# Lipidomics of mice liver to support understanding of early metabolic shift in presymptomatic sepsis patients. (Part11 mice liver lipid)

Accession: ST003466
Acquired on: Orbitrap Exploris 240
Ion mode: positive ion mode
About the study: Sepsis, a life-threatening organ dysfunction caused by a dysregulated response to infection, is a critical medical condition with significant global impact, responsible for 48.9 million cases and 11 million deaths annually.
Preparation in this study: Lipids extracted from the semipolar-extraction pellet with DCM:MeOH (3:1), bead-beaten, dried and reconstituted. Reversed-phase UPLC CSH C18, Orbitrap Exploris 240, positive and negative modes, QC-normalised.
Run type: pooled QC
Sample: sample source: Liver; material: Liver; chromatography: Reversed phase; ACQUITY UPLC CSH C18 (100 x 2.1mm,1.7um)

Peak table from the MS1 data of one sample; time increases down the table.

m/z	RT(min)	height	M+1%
525.463	14.59	6.6e5	-
285.009	14.59	5.4e5	-
297.098	14.59	4.0e5	-
708.511	14.59	3.9e5	73
1400.247	14.59	3.8e5	-
297.598	14.59	3.8e5	-
556.442	14.59	3.2e5	-
355.070	14.60	7.9e5	-
1214.387	14.60	3.5e5	-
740.219	14.60	3.5e5	-
1263.363	14.61	3.3e6	96
1260.377	14.61	1.4e6	101
1130.331	14.61	1.3e6	90
1355.336	14.61	1.2e6	-
833.278	14.61	8.9e5	78
1354.333	14.61	8.8e5	-
832.278	14.61	8.6e5	-
1248.342	14.61	4.4e5	110
684.626	14.62	4.3e5	-
1234.327	14.62	4.2e5	110
569.433	14.62	4.1e5	-
662.645	14.62	3.7e5	-
1086.343	14.63	8.0e5	54
1084.344	14.63	6.9e5	107
1384.415	14.63	3.4e5	-
674.585	14.64	3.6e5	-
636.629	14.66	3.1e6	53
658.611	14.66	3.1e6	46
1056.276	14.66	2.6e6	101
618.619	14.66	9.7e5	46
709.718	14.66	8.5e5	50
1422.274	14.66	6.3e5	51
1381.419	14.66	5.7e5	112
278.893	14.66	4.4e5	-
1220.344	14.66	4.4e5	-
1444.639	14.67	2.9e6	-
1463.328	14.67	1.9e6	-
1446.636	14.67	1.7e6	-
1407.362	14.67	1.2e6	112
359.029	14.67	9.6e5	-
1428.374	14.67	9.0e5	114
299.062	14.67	8.6e5	-
1483.424	14.67	8.2e5	-
445.120	14.67	7.3e5	37
1446.093	14.67	6.3e5	-
268.978	14.67	5.1e5	-
1331.457	14.67	5.1e5	124
1427.383	14.67	4.7e5	-
361.225	14.67	4.3e5	-
360.975	14.67	3.7e5	-
628.195	14.67	3.6e5	-
1484.442	14.68	4.0e6	117
1464.330	14.68	3.0e6	115
1443.218	14.68	2.5e6	124
1442.166	14.68	2.1e6	121
1446.208	14.68	1.9e6	-
1469.426	14.68	1.2e6	-
1444.095	14.68	1.1e6	-
355.070	14.68	8.2e5	-
1444.706	14.68	8.1e5	-
1468.429	14.68	6.1e5	-
1446.702	14.68	5.3e5	-
1380.420	14.68	4.1e5	-
438.379	14.68	3.9e5	-
360.858	14.68	3.9e5	-
1456.414	14.68	3.8e5	122
242.121	14.68	3.7e5	-
720.536	14.68	3.6e5	-
360.608	14.68	3.6e5	-
429.089	14.68	3.3e5	-
750.553	14.68	3.2e5	-
331.248	14.68	3.2e5	-
1416.278	14.69	2.5e6	123
882.243	14.69	4.3e5	-
223.064	14.69	4.0e5	-
1341.279	14.69	3.1e5	-
1476.340	14.70	7.4e5	-
759.567	14.70	3.4e5	-
879.746	14.71	5.0e5	107
1415.374	14.72	8.6e5	-
1200.409	14.73	7.3e5	108
1172.376	14.73	4.4e5	84
966.263	14.74	2.3e6	87
996.309	14.74	9.5e5	99
847.293	14.75	7.2e5	80
1064.425	14.75	5.1e5	93
663.533	14.76	4.4e6	44
607.566	14.76	3.2e6	43
1272.128	14.76	2.8e6	85
1474.338	14.76	1.3e6	-
684.650	14.76	1.1e6	39
846.293	14.76	7.8e5	-
715.546	14.76	7.7e5	50
341.305	14.76	5.1e5	-
625.577	14.76	3.5e5	-
705.517	14.76	3.5e5	60
930.775	14.76	3.2e5	-
1309.383	14.78	9.6e5	97
670.634	14.78	8.8e5	44
1472.335	14.78	8.1e5	-
1308.382	14.78	7.3e5	-
1477.342	14.78	4.0e5	-
1487.263	14.79	4.0e5	98
1299.358	14.81	3.5e5	-
1250.335	14.81	3.5e5	59
1210.291	14.83	3.4e6	49
1424.246	14.83	1.2e6	137
1284.325	14.83	7.9e5	101
1429.352	14.83	5.0e5	136
565.603	14.83	4.9e5	-
1234.321	14.83	4.4e5	90
1486.259	14.83	3.7e5	-
202.078	14.84	4.3e6	10
1290.420	14.84	2.8e6	107
1368.183	14.84	2.6e6	103
1304.430	14.84	1.8e6	113
1263.585	14.84	1.4e6	103
1160.184	14.84	1.2e6	105
1251.233	14.84	1.2e6	66
1263.547	14.84	1.1e6	99
1263.197	14.84	1.0e6	110
1159.183	14.84	8.3e5	-
1303.420	14.84	7.8e5	-
1249.235	14.84	7.4e5	108
203.086	14.84	6.8e5	-
1289.404	14.84	6.1e5	-
1188.302	14.84	5.9e5	-
1185.306	14.84	5.7e5	117
1309.304	14.84	5.2e5	-
1263.641	14.84	5.0e5	93
1329.318	14.84	4.6e5	-
268.978	14.84	4.4e5	-
1249.360	14.84	4.3e5	-
1213.289	14.84	4.0e5	-
701.523	14.84	4.0e5	-
1176.211	14.84	3.9e5	57
638.691	14.84	3.9e5	-
998.300	14.84	3.7e5	-
1308.305	14.84	3.4e5	-
1458.232	14.85	4.0e6	-
1327.321	14.85	1.5e6	-
299.062	14.85	6.1e5	-
359.029	14.85	5.7e5	-
997.310	14.85	4.5e5	-
1247.367	14.85	3.9e5	-
996.308	14.85	3.8e5	-
1405.258	14.85	3.6e5	-
1457.436	14.85	3.5e5	-
1428.347	14.86	4.0e5	-
285.010	14.86	3.7e5	-
1278.332	14.87	2.2e6	123
1204.347	14.87	6.0e5	97
916.254	14.87	4.7e5	166
767.726	14.87	4.2e5	136
355.070	14.87	3.8e5	35
1036.340	14.88	9.0e5	97
1334.394	14.88	7.6e5	131
1416.375	14.88	5.3e5	54
1456.436	14.88	4.5e5	-
1482.382	14.88	4.0e5	127
684.614	14.88	3.8e5	-
1414.373	14.89	1.0e6	-
672.627	14.91	4.7e6	51
632.634	14.91	1.6e6	53
723.734	14.91	1.3e6	61
688.601	14.91	7.0e5	38
1159.363	14.91	5.1e5	83
1158.362	14.91	3.7e5	-
964.338	14.92	3.3e6	84
919.298	14.92	3.5e5	74
1336.247	14.93	4.4e5	84
758.670	14.94	2.3e6	-
1364.279	14.94	2.2e6	129
738.550	14.94	1.2e6	41
745.657	14.94	1.1e6	34
732.617	14.94	9.5e5	51
800.716	14.94	4.4e5	70
788.678	14.94	4.3e5	69
753.545	14.94	3.7e5	50
786.700	14.95	3.8e5	50
1146.327	14.96	1.9e6	103
1340.300	14.96	7.1e5	-
1458.331	14.96	6.1e5	55
1338.303	14.96	4.5e5	-
1398.266	14.97	2.7e6	125
812.655	14.97	1.8e6	55
817.610	14.97	1.3e6	-
833.584	14.97	9.7e5	61
1454.329	14.97	7.1e5	-
840.686	14.97	4.7e5	-
1274.430	14.98	4.9e5	124
1382.399	14.99	4.5e5	-
1383.400	15.00	6.5e5	101
1041.282	15.04	1.3e6	91
953.262	15.04	7.2e5	181
1138.443	15.04	5.0e5	-
1040.282	15.05	1.2e6	-
1140.446	15.05	7.2e5	51
1139.446	15.05	6.1e5	-
1378.448	15.06	1.3e6	95
